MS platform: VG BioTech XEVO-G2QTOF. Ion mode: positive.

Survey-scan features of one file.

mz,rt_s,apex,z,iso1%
172.957,773,2.0e3,1,15
158.961,773,1.2e4,-,-
156.971,773,9.6e2,-,-
154.967,773,6.9e2,-,-
201.976,774,2.3e3,-,-
199.977,774,6.5e3,-,-
275.888,774,1.5e3,-,-
158.947,774,1.8e3,1,12
171.993,774,1.6e3,-,-
156.966,774,1.1e3,-,-
154.990,774,3.9e3,1,9
275.890,775,8.5e2,-,-
142.961,775,8.4e2,-,-
258.887,775,1.5e3,-,-
182.985,775,7.8e3,-,-
141.959,776,1.0e4,-,-
130.966,776,3.2e3,-,-
199.987,776,1.4e3,-,-
159.966,777,1.7e3,-,-
113.964,777,4.3e3,-,-
287.889,777,1.6e3,1,8
139.963,778,8.6e2,-,-
126.972,779,8.2e2,-,-
199.986,779,9.2e2,-,-
182.963,781,7.7e2,-,-
171.993,785,7.7e2,-,-
128.949,787,6.7e2,-,-
182.986,807,7.7e2,-,-
159.970,828,9.7e2,-,-
159.969,835,1.0e3,-,-
186.957,835,6.9e2,1,13
135.945,842,8.0e2,1,6
186.957,859,6.9e2,-,-
186.957,861,7.3e2,-,-
159.969,868,7.6e2,-,-
159.969,877,6.8e2,1,16
186.957,877,6.6e2,-,-
186.956,885,7.4e2,1,12
